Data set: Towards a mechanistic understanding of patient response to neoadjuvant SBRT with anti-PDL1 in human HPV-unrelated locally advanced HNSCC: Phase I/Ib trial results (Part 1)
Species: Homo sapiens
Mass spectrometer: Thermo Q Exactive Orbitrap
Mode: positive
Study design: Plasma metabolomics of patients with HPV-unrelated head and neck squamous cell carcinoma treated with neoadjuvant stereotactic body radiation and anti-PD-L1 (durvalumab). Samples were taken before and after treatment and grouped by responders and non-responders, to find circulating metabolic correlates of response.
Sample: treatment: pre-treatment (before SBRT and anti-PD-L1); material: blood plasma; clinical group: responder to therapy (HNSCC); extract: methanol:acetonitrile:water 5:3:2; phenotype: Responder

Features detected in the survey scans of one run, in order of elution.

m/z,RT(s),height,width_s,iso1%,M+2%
74.531,232,5.3e4,3,-,-
614.776,233,2.6e5,10,-,-
631.803,233,2.0e5,20,-,-
371.327,233,9.8e4,5,-,-
584.204,233,8.1e4,11,-,-
170.081,233,5.2e4,6,-,-
80.050,233,2.2e5,20,-,-
102.067,233,1.7e5,23,-,-
113.035,233,9.6e4,21,-,-
636.758,233,5.5e4,3,-,-
512.334,233,2.0e5,3,26,-
338.341,234,8.4e4,7,-,-
408.257,234,6.9e4,2,-,-
283.631,234,5.6e4,2,-,-
657.226,235,1.1e5,15,-,-
151.061,235,4.9e4,4,-,-
310.162,235,1.7e5,7,-,-
143.011,235,5.0e4,2,-,-
157.133,235,3.7e4,2,-,-
206.021,235,8.0e4,10,-,-
96.961,236,2.2e5,3,-,-
225.992,236,5.7e4,2,-,-
135.117,236,4.6e4,4,-,-
106.050,236,4.5e4,3,-,-
139.075,236,3.7e4,3,-,-
125.096,236,3.8e4,3,-,-
211.987,237,3.5e5,8,-,-
119.523,237,3.1e5,6,-,-
123.049,237,3.0e5,1,-,-
99.013,237,2.5e5,10,-,-
201.991,237,2.2e5,7,-,-
90.006,237,2.1e5,8,-,-
375.878,237,2.1e5,4,-,-
287.889,237,2.0e5,5,-,-
282.910,237,1.9e5,8,-,-
308.857,237,1.9e5,5,-,-
329.006,237,1.8e5,6,-,-
139.963,237,1.8e5,8,-,-
99.011,237,1.7e5,6,-,-
122.964,237,1.7e5,3,-,-
173.956,237,1.5e5,9,-,-
320.884,237,1.5e5,3,-,-
129.536,237,1.4e5,8,-,-
109.378,237,1.4e5,3,-,-
183.982,237,1.2e5,8,-,-
135.992,237,1.2e5,7,-,-
222.016,237,1.1e5,9,-,-
217.104,237,1.1e5,15,-,-
229.012,237,1.1e5,2,-,-
192.062,237,1.0e5,6,-,-
174.999,237,9.8e4,6,-,-
161.494,237,9.6e4,7,-,-
310.855,237,9.4e4,7,-,-
146.118,237,9.2e4,3,-,-
112.087,237,8.9e4,12,-,-
312.943,237,8.2e4,8,-,-
658.224,237,7.8e4,2,-,-
85.068,237,7.8e4,9,-,-
115.017,237,7.4e4,7,-,-
83.040,237,6.7e4,5,-,-
107.518,237,6.6e4,3,-,-
118.065,237,6.5e4,21,-,-
611.185,237,6.1e4,18,-,-
88.113,237,5.1e4,4,-,-
339.855,237,4.5e4,4,-,-
183.985,237,3.1e5,6,27,-
94.546,237,3.1e5,10,-,-
234.956,237,2.4e5,8,-,-
119.026,237,2.3e5,7,-,-
137.000,237,1.9e5,7,-,-
67.997,237,1.5e5,6,-,-
179.014,237,1.2e5,8,-,-
177.087,237,9.6e4,17,-,-
101.035,237,9.2e4,9,-,-
330.916,237,8.1e4,7,-,-
70.992,237,7.0e4,2,-,-
159.989,237,6.2e4,11,-,-
87.045,237,6.0e4,3,-,-
151.005,237,5.9e4,5,-,-
197.013,237,5.7e4,6,-,-
241.104,237,5.7e4,4,-,-
98.017,237,5.7e4,2,-,-
326.920,237,5.6e4,7,-,-
311.633,237,5.5e4,4,-,-
172.133,237,5.5e4,2,-,-
269.211,237,5.1e4,2,-,-
131.035,237,2.7e5,8,-,-
111.985,237,1.7e5,9,-,-
169.977,238,3.4e5,9,-,-
123.049,238,2.8e5,10,-,-
114.967,238,2.4e5,9,-,-
153.998,238,1.9e5,9,-,-
156.994,238,1.9e5,7,-,-
656.225,238,1.7e5,16,-,-
190.967,238,1.6e5,7,-,-
175.957,238,9.8e4,8,-,-
367.991,238,8.7e4,7,-,-
139.996,238,7.5e4,9,-,-
82.015,238,6.6e4,26,-,-
162.983,238,5.7e4,2,-,-
169.006,238,1.1e5,8,-,-
302.019,238,9.6e4,4,-,-
125.964,238,8.8e4,9,-,-
89.011,238,8.4e4,15,-,-
442.971,238,8.2e4,3,-,-
122.060,238,5.0e4,4,-,-
160.984,238,1.9e5,18,-,-
117.960,238,1.9e5,23,-,-
175.492,238,1.8e5,8,-,-
486.960,238,1.7e5,4,-,-
219.499,238,1.3e5,3,-,-
193.504,238,1.2e5,3,-,-
331.915,238,1.0e5,4,-,-
138.495,238,8.8e4,7,-,-
179.991,238,8.3e4,10,-,-
241.002,238,7.9e4,6,-,-
200.033,238,7.1e4,7,-,-
296.038,238,6.4e4,4,-,-
103.039,238,5.8e4,3,-,-
173.953,238,5.8e4,5,-,-
169.086,238,5.7e4,4,-,-
311.970,238,4.3e4,3,-,-
72.938,239,3.5e5,9,-,-
318.886,239,3.4e5,6,-,-
96.961,239,2.8e5,6,-,-
582.207,239,2.4e5,9,-,-
481.981,239,2.1e5,5,-,-
133.927,239,2.0e5,8,-,-
199.975,239,1.9e5,7,-,-
225.015,239,1.8e5,5,-,-
536.165,239,1.8e5,24,-,-
190.071,239,1.5e5,24,-,-
157.006,239,1.5e5,7,-,-
583.207,239,1.5e5,7,-,-
166.004,239,1.4e5,15,-,-
165.994,239,1.2e5,11,-,-
128.107,239,1.2e5,31,-,-
124.041,239,1.1e5,12,-,-
216.983,239,1.1e5,4,-,-
212.012,239,1.1e5,8,-,-
344.014,239,1.1e5,3,-,-
197.001,239,1.0e5,7,-,-
110.670,239,1.0e5,2,-,-
120.015,239,1.0e5,7,-,-
240.180,239,9.6e4,11,-,-
142.962,239,9.5e4,7,-,-
239.011,239,9.2e4,3,-,-
242.022,239,9.1e4,8,-,-
84.067,239,7.1e4,11,-,-
153.915,239,7.1e4,2,-,-
224.996,239,6.8e4,8,-,-
658.224,239,6.6e4,11,-,-
194.975,239,5.8e4,7,-,-
199.000,239,5.6e4,3,-,-
141.066,239,5.2e4,5,-,-
106.050,239,5.2e4,5,-,-
333.047,239,5.2e4,3,-,-
70.992,239,4.8e4,2,-,-
112.956,239,4.0e4,3,-,-
171.959,239,4.0e4,5,-,-
165.007,239,6.6e4,4,-,-
108.525,239,5.2e4,4,-,-
83.082,239,4.7e4,7,-,-
110.052,239,9.9e4,6,-,-
132.004,239,8.2e4,20,-,-
192.976,239,7.9e4,16,-,-
538.164,239,6.0e4,12,-,-
113.519,239,5.5e4,4,-,-
302.914,239,5.5e4,2,-,-
227.011,240,1.6e5,8,-,-
89.004,240,8.9e4,8,-,-
142.991,240,7.0e4,11,-,-
140.070,240,6.2e4,15,-,-
128.514,240,5.7e4,4,-,-
105.043,240,5.3e4,7,-,-
111.081,240,5.2e4,3,-,-
465.127,240,4.8e4,2,-,-
94.066,240,4.5e4,4,-,-
249.939,240,4.0e4,3,-,-
188.000,240,3.8e4,2,-,-
193.989,240,2.1e5,10,-,-
268.104,240,2.0e5,39,-,-
225.986,240,4.7e4,4,-,-
247.943,240,9.3e4,8,-,-
112.051,240,7.7e4,27,-,-
142.986,240,4.0e4,2,-,-
135.530,241,7.1e4,7,-,-
194.975,241,6.5e4,5,-,-
83.040,241,4.3e4,3,-,-
309.131,241,4.2e4,9,-,-
142.123,241,5.0e4,23,-,-
105.091,241,1.7e5,29,-,-
100.051,241,1.1e5,14,-,-
115.522,241,7.8e4,7,-,-
281.051,241,5.4e4,4,-,-
172.038,241,5.2e4,2,-,-
115.087,241,4.8e4,1,-,-
184.933,241,3.7e4,2,-,-
103.039,242,4.3e4,5,-,-
98.985,242,2.6e5,30,-,-
